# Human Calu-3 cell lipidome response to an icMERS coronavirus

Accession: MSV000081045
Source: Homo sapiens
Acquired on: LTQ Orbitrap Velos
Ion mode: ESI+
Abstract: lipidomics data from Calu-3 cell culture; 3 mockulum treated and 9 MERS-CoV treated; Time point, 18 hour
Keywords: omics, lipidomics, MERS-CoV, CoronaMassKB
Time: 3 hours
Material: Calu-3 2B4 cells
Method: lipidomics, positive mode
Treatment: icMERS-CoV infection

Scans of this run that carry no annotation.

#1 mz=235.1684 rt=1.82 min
217.091:1.00
192.979:0.67
207.195:0.56
217.900:0.42
179.062:0.36
203.141:0.30
189.024:0.24
191.086:0.23
120.907:0.20
133.037:0.19

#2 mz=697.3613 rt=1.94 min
680.367:1.00
653.952:0.54
323.366:0.40
611.957:0.35
634.526:0.32
667.719:0.25
678.681:0.25
612.987:0.22
637.774:0.22
557.363:0.21

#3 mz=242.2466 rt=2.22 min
224.150:1.00
224.992:0.46
215.129:0.34
197.864:0.19
162.930:0.19
200.226:0.16
198.812:0.15
215.888:0.15
200.950:0.13
184.143:0.12

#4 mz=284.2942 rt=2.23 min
267.224:1.00
249.281:0.27
242.960:0.13
225.094:0.11
186.981:0.09
142.081:0.06
165.008:0.06
177.994:0.06
154.047:0.06
231.230:0.05

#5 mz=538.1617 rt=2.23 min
521.178:1.00
505.094:0.35
281.151:0.15
520.087:0.11
478.860:0.09
282.019:0.08
505.761:0.08
283.026:0.08
453.065:0.06
495.109:0.06

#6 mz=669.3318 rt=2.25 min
652.319:1.00
295.295:0.83
650.934:0.69
365.017:0.48
624.924:0.44
584.658:0.39
607.128:0.32
613.535:0.31
347.326:0.29
572.882:0.26

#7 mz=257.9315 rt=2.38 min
216.754:1.00
241.146:0.75
240.225:0.68
239.167:0.33
214.811:0.27
223.151:0.26
213.037:0.20
197.993:0.18
204.198:0.17
122.065:0.14

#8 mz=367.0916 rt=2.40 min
308.917:1.00
340.031:0.28
349.261:0.26
323.104:0.10
307.206:0.10
311.175:0.08
255.188:0.07
350.015:0.07
264.943:0.05
193.111:0.05

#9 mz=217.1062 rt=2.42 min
155.035:1.00
199.154:1.00
173.032:0.86
176.022:0.41
157.081:0.19
158.109:0.14
189.220:0.13
111.059:0.10
200.025:0.10
115.012:0.07

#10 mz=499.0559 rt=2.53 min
481.296:1.00
370.175:0.59
366.105:0.39
401.470:0.33
398.918:0.30
455.045:0.20
414.085:0.16
384.202:0.16
451.050:0.16
473.135:0.16

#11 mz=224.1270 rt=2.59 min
165.029:1.00
206.158:0.88
207.904:0.31
193.111:0.24
58.079:0.21
168.144:0.15
204.994:0.14
178.091:0.12
124.957:0.09
99.108:0.09

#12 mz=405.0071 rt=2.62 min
97.028:1.00
164.920:0.61
284.868:0.36
306.850:0.33
336.299:0.06
294.692:0.06
306.955:0.06
307.888:0.06
107.997:0.06
242.258:0.05

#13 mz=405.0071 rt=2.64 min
307.039:1.00
275.031:0.65
97.005:0.26
387.194:0.25
284.933:0.25
292.940:0.25
388.179:0.15
397.298:0.11
360.306:0.07
176.964:0.06

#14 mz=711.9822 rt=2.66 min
476.907:1.00
701.018:0.76
676.178:0.70
695.535:0.59
492.891:0.56
614.062:0.55
624.248:0.53
693.930:0.51
658.032:0.46
667.523:0.46

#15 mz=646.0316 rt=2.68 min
629.361:1.00
443.050:0.77
628.189:0.55
637.699:0.22
420.036:0.19
562.258:0.18
526.176:0.18
548.344:0.18
601.839:0.17
611.313:0.16

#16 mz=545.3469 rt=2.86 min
527.388:1.00
528.396:0.27
536.725:0.24
500.441:0.16
510.337:0.10
499.315:0.09
501.426:0.08
380.286:0.08
439.232:0.07
351.211:0.06

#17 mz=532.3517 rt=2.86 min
375.171:1.00
431.233:0.26
319.108:0.13
487.296:0.04

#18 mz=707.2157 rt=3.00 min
689.633:1.00
690.483:0.53
663.652:0.34
695.931:0.34
268.120:0.31
612.979:0.29
672.351:0.26
183.996:0.24
614.106:0.21
688.706:0.21

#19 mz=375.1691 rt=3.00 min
319.108:1.00
375.171:0.60
263.046:0.47

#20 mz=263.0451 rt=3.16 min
245.120:1.00
119.901:0.22
244.170:0.21
217.152:0.16
246.110:0.14
203.259:0.10
189.066:0.08
142.073:0.07
207.067:0.07
127.029:0.07

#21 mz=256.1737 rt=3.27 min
196.078:1.00
195.114:0.17
239.185:0.15
238.085:0.13
181.981:0.13
174.046:0.11
122.978:0.07
224.041:0.06
124.030:0.05
137.916:0.04

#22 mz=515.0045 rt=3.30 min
186.995:1.00
268.997:0.49
104.992:0.31

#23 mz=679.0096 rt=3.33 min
268.997:1.00
186.995:0.49
104.992:0.11
128.952:0.02
587.068:0.01
402.822:0.01
159.007:0.01
402.470:0.01
267.314:0.01
488.357:0.01

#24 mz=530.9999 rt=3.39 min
472.853:1.00
487.129:0.91
513.695:0.77
512.862:0.43
457.248:0.39
471.269:0.38
416.096:0.34
366.196:0.31
399.434:0.30
383.159:0.30

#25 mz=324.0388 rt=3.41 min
306.250:1.00
305.359:0.39
112.069:0.39
279.237:0.25
242.112:0.23
280.147:0.21
226.129:0.20
206.991:0.19
160.070:0.18
213.059:0.17

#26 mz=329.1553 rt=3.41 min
176.065:1.00
98.984:0.40
255.120:0.39
329.157:0.32
214.006:0.20
183.062:0.18
123.041:0.17
181.083:0.16
197.078:0.14
137.057:0.13

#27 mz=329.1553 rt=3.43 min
255.080:1.00
176.011:0.84
252.980:0.57
311.146:0.39
213.939:0.30
284.132:0.28
182.966:0.28
197.089:0.27
250.968:0.26
136.977:0.24

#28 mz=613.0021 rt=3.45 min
484.188:1.00
355.103:0.32
595.123:0.29
357.123:0.11
358.112:0.09
596.012:0.07
465.470:0.07
356.145:0.06
523.906:0.05
534.200:0.04

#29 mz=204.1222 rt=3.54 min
144.975:1.00
85.049:0.27
186.092:0.06
187.072:0.04
156.972:0.03
144.112:0.03
90.080:0.03
126.131:0.03
100.989:0.03
133.084:0.02

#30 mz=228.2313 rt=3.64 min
210.199:1.00
170.136:0.49
169.042:0.20
102.048:0.18
182.126:0.15
197.181:0.11
129.095:0.11
171.103:0.10
153.976:0.10
190.154:0.09

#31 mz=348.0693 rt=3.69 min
136.061:1.00
348.069:0.13
156.947:0.01

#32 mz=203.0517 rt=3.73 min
102.049:1.00
186.108:0.55
146.012:0.35
184.999:0.24
103.123:0.22
168.100:0.20
154.114:0.19
157.113:0.12
173.005:0.08
99.005:0.08

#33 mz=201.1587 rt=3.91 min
74.028:1.00
138.078:0.71
156.082:0.48
168.085:0.27
171.058:0.25
183.070:0.18
184.093:0.18
102.002:0.14
123.097:0.13
173.102:0.12

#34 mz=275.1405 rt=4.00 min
275.143:1.00
258.115:0.23
212.110:0.09
132.011:0.08
154.122:0.08
230.120:0.08
229.135:0.08
169.068:0.06
195.083:0.05
186.094:0.04

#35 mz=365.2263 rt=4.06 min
174.127:1.00
347.366:0.34
203.112:0.07
232.284:0.05
156.153:0.05
307.342:0.05
292.136:0.05
305.162:0.04
230.135:0.04
259.777:0.03

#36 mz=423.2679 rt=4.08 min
405.258:1.00
347.228:0.57
406.159:0.53
363.246:0.41
365.216:0.37
329.297:0.35
349.229:0.26
387.295:0.22
377.225:0.22
379.161:0.21

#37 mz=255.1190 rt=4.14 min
181.057:1.00
195.073:0.89
237.131:0.49
122.969:0.44
136.990:0.35
197.088:0.14
140.061:0.13
138.056:0.11
219.129:0.10
238.128:0.10

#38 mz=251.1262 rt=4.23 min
251.125:1.00
233.116:0.64
205.122:0.43
149.059:0.25
193.083:0.23
123.080:0.10
234.147:0.05
167.106:0.04
233.150:0.04
191.143:0.04

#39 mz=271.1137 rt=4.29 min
197.020:1.00
138.981:0.49
253.204:0.40
225.100:0.27
137.024:0.24
123.018:0.19
113.087:0.18
182.998:0.14
181.132:0.14
171.041:0.11

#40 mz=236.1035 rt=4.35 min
138.027:1.00
159.004:0.48
218.045:0.30
219.096:0.25
208.107:0.13
194.110:0.08
176.134:0.06
139.031:0.06
178.040:0.04
154.109:0.04

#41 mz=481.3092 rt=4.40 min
405.227:1.00
423.305:0.60
463.298:0.39
369.268:0.33
387.175:0.28
481.311:0.24
464.495:0.19
295.270:0.19
123.130:0.18
157.024:0.17

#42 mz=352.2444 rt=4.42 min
334.307:1.00
289.128:0.49
113.036:0.47
335.386:0.36
295.235:0.29
306.237:0.19
101.056:0.17
292.260:0.16
231.098:0.15
294.294:0.15

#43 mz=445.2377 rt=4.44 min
371.202:1.00
195.011:0.70
313.154:0.64
253.153:0.62
429.126:0.42
385.214:0.34
181.011:0.33
311.147:0.25
427.190:0.16
239.125:0.14

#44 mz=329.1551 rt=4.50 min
255.083:1.00
197.047:0.67
183.007:0.28
181.034:0.23
137.034:0.23
269.234:0.22
195.048:0.16
311.189:0.13
253.048:0.13
122.929:0.12

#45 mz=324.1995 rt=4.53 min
306.248:1.00
306.204:0.74
307.190:0.73
289.177:0.57
305.219:0.51
132.166:0.32
169.112:0.30
112.867:0.30
296.952:0.29
147.875:0.29

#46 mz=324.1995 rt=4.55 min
306.206:1.00
307.232:0.64
288.339:0.14
193.047:0.13
264.182:0.13
289.186:0.11
265.110:0.10
194.198:0.09
251.129:0.08
211.107:0.08

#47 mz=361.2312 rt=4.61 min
343.238:1.00
344.177:0.28
361.230:0.22
316.213:0.18
214.033:0.17
156.994:0.14
303.119:0.12
305.204:0.11
199.176:0.10
269.249:0.10

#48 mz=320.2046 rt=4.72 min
303.107:1.00
285.204:0.38
302.186:0.33
264.124:0.16
227.037:0.11
185.081:0.10
112.904:0.09
126.935:0.09
99.060:0.08
245.155:0.08

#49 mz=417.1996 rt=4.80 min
399.352:1.00
400.202:0.75
329.269:0.73
359.113:0.39
332.209:0.38
341.252:0.34
269.194:0.25
381.388:0.24
285.134:0.21
311.103:0.21

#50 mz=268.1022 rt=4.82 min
135.991:1.00
251.191:0.86
250.151:0.24
233.256:0.11
236.184:0.04
210.149:0.03
205.199:0.03
215.217:0.03
156.093:0.02
123.052:0.02

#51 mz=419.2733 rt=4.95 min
401.249:1.00
275.045:0.48
410.305:0.30
361.123:0.30
127.071:0.28
320.245:0.25
293.171:0.24
384.270:0.22
334.295:0.21
402.295:0.17

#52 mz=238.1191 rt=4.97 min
156.075:1.00
221.115:0.45
180.013:0.36
220.093:0.21
203.145:0.13
196.095:0.06
185.138:0.05
161.143:0.02
195.147:0.02
202.206:0.02

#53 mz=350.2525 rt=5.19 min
332.216:1.00
292.182:0.57
224.161:0.46
333.363:0.44
194.197:0.21
220.239:0.18
318.261:0.17
291.223:0.16
251.145:0.15
260.087:0.15

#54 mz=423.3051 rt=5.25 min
378.238:1.00
128.953:0.32
184.887:0.14
398.397:0.13
394.965:0.13
335.185:0.13
297.860:0.12
318.095:0.12
111.097:0.12
405.298:0.12

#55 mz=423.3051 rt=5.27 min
347.237:1.00
378.367:0.47
365.288:0.43
337.305:0.41
405.438:0.36
363.246:0.17
213.202:0.14
406.432:0.12
291.195:0.08
157.022:0.07

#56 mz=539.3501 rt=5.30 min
463.206:1.00
215.056:0.52
445.334:0.47
522.178:0.30
180.998:0.26
481.485:0.23
521.281:0.22
427.330:0.10
123.045:0.10
479.418:0.10

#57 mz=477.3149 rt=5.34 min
460.315:1.00
459.328:0.74
419.256:0.48
383.305:0.32
229.130:0.22
334.364:0.20
401.409:0.17
378.300:0.17
441.309:0.16
392.029:0.15

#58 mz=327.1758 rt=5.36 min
251.034:1.00
309.203:0.69
253.129:0.69
195.065:0.52
267.152:0.46
310.281:0.37
239.179:0.19
217.163:0.19
235.157:0.16
269.176:0.16

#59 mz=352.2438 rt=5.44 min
334.308:1.00
335.335:0.64
295.221:0.17
293.197:0.15
220.152:0.15
307.285:0.13
239.162:0.09
252.253:0.08
294.294:0.08
278.238:0.07

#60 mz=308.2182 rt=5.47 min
291.212:1.00
290.248:1.00
273.204:0.18
170.164:0.10
272.162:0.08
172.203:0.06
280.216:0.06
249.135:0.05
262.152:0.04
264.215:0.04

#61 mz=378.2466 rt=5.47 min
360.227:1.00
292.201:0.34
332.232:0.10
128.953:0.07
286.155:0.06
277.152:0.06
176.198:0.03
185.236:0.03

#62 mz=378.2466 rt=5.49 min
292.212:1.00
360.251:0.76
361.261:0.20
318.191:0.06
321.220:0.04
335.214:0.04
343.256:0.04
322.232:0.04
334.195:0.03
123.128:0.02

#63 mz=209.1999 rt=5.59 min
191.096:1.00
123.003:0.42
149.041:0.36
192.116:0.09
150.975:0.09
181.127:0.08
163.153:0.08
135.125:0.07
167.203:0.07
173.109:0.06

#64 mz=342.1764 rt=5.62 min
325.275:1.00
324.285:0.79
306.236:0.26
297.094:0.22
279.133:0.18
282.210:0.17
214.159:0.10
307.204:0.10
310.306:0.10
240.269:0.09

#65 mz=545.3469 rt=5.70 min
527.437:1.00
429.392:0.74
510.439:0.49
485.325:0.44
295.183:0.41
528.377:0.41
353.144:0.38
413.361:0.38
509.085:0.34
501.049:0.34

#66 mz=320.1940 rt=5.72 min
302.218:1.00
303.235:0.86
264.116:0.31
237.194:0.25
263.159:0.21
246.193:0.20
98.987:0.13
236.168:0.12
260.322:0.10
195.084:0.08

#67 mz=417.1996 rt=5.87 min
399.364:1.00
400.280:0.41
332.295:0.35
359.187:0.32
296.356:0.32
409.308:0.19
126.051:0.17
329.322:0.14
357.036:0.14
372.221:0.12

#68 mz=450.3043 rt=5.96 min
392.296:1.00
432.293:0.31
433.299:0.21
394.165:0.21
393.184:0.16
391.254:0.13
390.190:0.06
438.429:0.05
374.298:0.05
415.313:0.05

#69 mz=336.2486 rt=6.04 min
318.277:1.00
252.202:0.19
319.300:0.17
308.324:0.09
273.277:0.07
276.285:0.07
304.348:0.06
279.229:0.05
138.004:0.05
196.202:0.05

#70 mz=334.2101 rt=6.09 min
334.211:1.00
316.179:0.03
315.181:0.02
316.209:0.02
251.138:0.01
260.139:0.01
249.133:0.01
292.202:0.01

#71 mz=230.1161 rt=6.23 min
213.158:1.00
212.150:0.64
198.183:0.64
184.033:0.13
170.078:0.12
177.096:0.08
188.126:0.08
123.065:0.07
169.115:0.05
172.224:0.05

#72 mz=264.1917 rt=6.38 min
247.130:1.00
246.141:0.83
232.118:0.51
236.076:0.26
149.087:0.18
150.052:0.17
206.171:0.15
113.096:0.11
245.204:0.11
229.085:0.11

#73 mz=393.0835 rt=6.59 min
337.064:1.00
293.231:0.18
292.232:0.10
348.291:0.03
375.325:0.02
337.887:0.01

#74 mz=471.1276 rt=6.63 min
453.269:1.00
411.227:0.71
397.259:0.39
413.331:0.37
454.238:0.34
195.042:0.26
283.261:0.25
426.499:0.24
339.348:0.23
372.355:0.21

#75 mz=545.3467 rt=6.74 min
527.217:1.00
528.405:0.84
485.301:0.59
487.444:0.53
471.491:0.46
425.415:0.46
369.269:0.43
429.370:0.39
353.343:0.37
413.307:0.35

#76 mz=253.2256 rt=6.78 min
235.142:1.00
225.226:0.32
217.172:0.25
195.066:0.20
211.010:0.16
236.234:0.13
193.097:0.10
123.053:0.08
207.258:0.08
177.105:0.06

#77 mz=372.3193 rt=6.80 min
288.157:1.00
354.218:0.34
355.196:0.32
289.186:0.20
334.315:0.16
327.215:0.07
312.259:0.06
336.257:0.05
314.228:0.05
296.326:0.05

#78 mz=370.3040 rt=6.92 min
352.263:1.00
334.275:1.00
353.206:0.40
329.073:0.36
313.145:0.29
310.182:0.27
294.191:0.22
311.185:0.18
335.210:0.18
312.146:0.17

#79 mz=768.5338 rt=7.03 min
465.235:1.00
670.469:0.84
463.218:0.50
485.200:0.43
495.279:0.34
657.769:0.33
360.718:0.28
255.788:0.27
669.376:0.26
705.578:0.26

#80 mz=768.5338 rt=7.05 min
670.626:1.00
750.546:0.42
465.262:0.41
751.541:0.32
393.454:0.31
485.279:0.22
376.187:0.22
525.152:0.17
679.479:0.17
737.636:0.15

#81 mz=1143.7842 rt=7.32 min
1057.363:1.00
944.630:0.72
855.026:0.57
1105.802:0.53
954.038:0.49
1038.471:0.48
1091.809:0.47
1042.552:0.42
1117.159:0.41
999.370:0.38

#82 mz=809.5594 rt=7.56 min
434.242:1.00
792.272:0.24
624.656:0.23
603.553:0.23
712.611:0.22
723.939:0.19
625.712:0.18
791.457:0.17
208.090:0.15
722.938:0.15

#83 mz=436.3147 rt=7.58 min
377.259:1.00
378.314:0.35
418.253:0.28
376.348:0.17
419.242:0.17
351.297:0.09
352.138:0.07
322.954:0.06
295.335:0.06
344.384:0.05

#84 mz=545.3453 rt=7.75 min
376.298:1.00
170.125:0.76
527.467:0.40
528.310:0.33
485.464:0.29
413.356:0.22
460.023:0.18
463.135:0.16
489.298:0.16
501.352:0.16

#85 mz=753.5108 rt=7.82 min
377.261:1.00
378.264:0.58
376.258:0.56
383.321:0.05
494.914:0.05
458.406:0.05
626.000:0.04
338.898:0.04
381.688:0.04
518.431:0.04

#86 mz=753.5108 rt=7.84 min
377.312:1.00
378.296:0.63
376.304:0.53
735.415:0.01

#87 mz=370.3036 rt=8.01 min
334.234:1.00
195.035:0.16
332.219:0.10
128.953:0.05
208.130:0.05
316.223:0.04
314.846:0.04
351.974:0.04
303.026:0.04
298.168:0.03

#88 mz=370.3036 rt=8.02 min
334.298:1.00
352.228:0.42
353.270:0.24
328.952:0.18
312.275:0.17
332.324:0.10
310.179:0.07
314.067:0.06
325.356:0.05
219.891:0.05

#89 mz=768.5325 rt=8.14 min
751.559:1.00
376.308:0.90
750.644:0.54
670.468:0.35
708.949:0.30
465.255:0.24
728.658:0.23
684.225:0.22
725.083:0.21
627.610:0.21

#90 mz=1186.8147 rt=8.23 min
1100.619:1.00
856.603:0.76
1168.943:0.76
1005.841:0.60
1121.694:0.58
1047.621:0.55
1019.721:0.47
1127.632:0.41
866.236:0.37
1040.611:0.35

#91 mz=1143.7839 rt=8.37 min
1113.111:1.00
674.651:0.59
466.154:0.54
860.301:0.43
1040.439:0.40
1043.720:0.34
839.847:0.33
707.400:0.29
465.409:0.27
1125.621:0.26

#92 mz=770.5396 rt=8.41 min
770.532:1.00
713.740:0.11
753.102:0.11
672.775:0.10
466.428:0.09
712.512:0.08
753.723:0.08
686.446:0.07
695.260:0.07
465.369:0.07

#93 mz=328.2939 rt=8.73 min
179.103:1.00
180.108:0.81
226.884:0.38
105.033:0.36
98.984:0.25
193.119:0.17
240.167:0.15
128.953:0.14
256.198:0.14
305.969:0.13

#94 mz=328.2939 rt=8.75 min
311.197:1.00
310.292:0.93
240.151:0.41
253.036:0.29
250.966:0.27
292.175:0.23
256.223:0.21
179.978:0.19
179.111:0.17
239.211:0.16

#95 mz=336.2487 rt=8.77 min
318.194:1.00
319.298:0.15
252.133:0.11
224.073:0.07
222.059:0.05
276.120:0.04
194.117:0.04
300.276:0.03
292.218:0.03
279.147:0.02

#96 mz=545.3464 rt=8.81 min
527.263:1.00
485.358:0.72
528.418:0.69
487.273:0.45
469.448:0.32
513.441:0.31
510.328:0.29
413.387:0.26
373.957:0.21
500.589:0.18

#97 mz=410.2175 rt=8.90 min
410.221:1.00
392.252:0.14
393.236:0.06
327.205:0.05
336.220:0.04
350.168:0.03
326.192:0.02
374.320:0.02
365.270:0.02
375.318:0.02

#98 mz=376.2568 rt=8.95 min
320.095:1.00
293.156:0.92
358.235:0.65
319.093:0.55
302.164:0.41
209.050:0.10
359.266:0.08
292.188:0.05

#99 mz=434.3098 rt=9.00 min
376.258:1.00
416.282:0.31
164.920:0.29
434.316:0.27
350.239:0.22
98.984:0.13
333.141:0.13
391.251:0.11
257.152:0.11
150.866:0.10

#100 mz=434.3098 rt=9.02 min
416.297:1.00
376.242:0.61
417.277:0.45
434.308:0.36
323.049:0.31
378.262:0.24
164.941:0.16
321.007:0.15
374.273:0.12
377.252:0.11

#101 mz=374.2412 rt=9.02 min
374.242:1.00
355.250:0.01
128.953:0.01
318.178:0.01
316.221:0.01
290.184:0.01
299.182:0.01

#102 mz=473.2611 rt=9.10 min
455.142:1.00
456.189:0.93
417.265:0.53
412.984:0.22
415.098:0.22
430.038:0.17
438.292:0.15
457.272:0.15
429.140:0.14
347.238:0.13

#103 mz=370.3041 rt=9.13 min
334.234:1.00
195.035:0.98
116.967:0.19
220.130:0.12
268.950:0.06
128.953:0.06
310.994:0.06
316.226:0.05
192.897:0.04
353.039:0.04

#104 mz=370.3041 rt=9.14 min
334.261:1.00
329.045:0.58
353.202:0.58
352.199:0.29
195.088:0.23
335.251:0.20
310.235:0.15
311.091:0.11
295.093:0.10
220.231:0.10

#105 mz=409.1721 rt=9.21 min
391.292:1.00
392.330:0.55
394.361:0.38
373.185:0.21
336.196:0.20
390.403:0.19
349.217:0.17
353.231:0.15
327.222:0.14
363.353:0.13

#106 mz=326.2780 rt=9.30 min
266.988:1.00
266.005:0.60
164.920:0.39
249.089:0.36
326.276:0.22
265.982:0.21
147.861:0.21
106.963:0.21
272.109:0.20
223.767:0.19

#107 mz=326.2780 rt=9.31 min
308.192:1.00
309.224:0.56
205.066:0.40
251.020:0.38
280.214:0.21
249.141:0.18
266.125:0.17
105.050:0.11
148.970:0.10
290.240:0.10

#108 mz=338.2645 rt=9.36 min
320.244:1.00
321.398:0.67
279.280:0.16
275.295:0.14
228.107:0.13
269.130:0.12
294.187:0.09
303.294:0.09
291.213:0.09
264.810:0.09

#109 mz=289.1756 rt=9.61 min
271.141:1.00
106.068:0.36
227.198:0.24
243.153:0.17
272.194:0.15
88.061:0.14
261.268:0.12
148.970:0.11
205.141:0.09
228.173:0.09

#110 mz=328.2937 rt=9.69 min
250.094:1.00
206.089:0.48
249.090:0.36
205.085:0.30
310.151:0.21
105.033:0.19
172.047:0.16
149.059:0.15
171.043:0.13
106.036:0.10

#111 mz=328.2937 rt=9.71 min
206.059:1.00
310.311:0.93
311.229:0.77
250.159:0.65
205.148:0.50
253.070:0.37
208.126:0.28
256.302:0.22
251.021:0.21
149.088:0.15

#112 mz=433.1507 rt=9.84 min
377.129:1.00
321.028:0.40
279.069:0.34
244.981:0.15
215.098:0.13
223.007:0.12
335.169:0.12
388.198:0.04
376.274:0.03
159.014:0.03

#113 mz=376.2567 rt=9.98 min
320.191:1.00
293.190:0.40
358.274:0.36
319.171:0.28
302.171:0.14
359.362:0.11
292.249:0.05
318.312:0.05
209.191:0.04
294.279:0.04

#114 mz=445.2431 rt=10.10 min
429.083:1.00
427.099:0.24
445.239:0.12
399.339:0.09
360.216:0.08
428.177:0.08
436.886:0.06
385.325:0.05
413.274:0.04
389.290:0.03

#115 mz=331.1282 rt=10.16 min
275.078:1.00
174.999:0.71
231.076:0.40
313.226:0.15
227.032:0.10
82.998:0.10
181.019:0.06
271.314:0.05
270.178:0.05
101.030:0.04

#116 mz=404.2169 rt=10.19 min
386.284:1.00
387.306:0.41
369.077:0.25
326.206:0.18
332.307:0.16
358.122:0.14
233.137:0.14
385.439:0.13
359.216:0.11
376.390:0.11

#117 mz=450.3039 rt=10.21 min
392.292:1.00
394.157:0.22
432.332:0.15
433.281:0.13
393.243:0.11
390.177:0.07
390.981:0.05
415.443:0.04
365.246:0.03
418.279:0.03

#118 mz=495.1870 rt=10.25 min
439.126:1.00
369.181:0.94
495.188:0.81
313.119:0.52
181.025:0.28
283.108:0.17
179.046:0.10
127.015:0.09
195.041:0.08
209.057:0.08
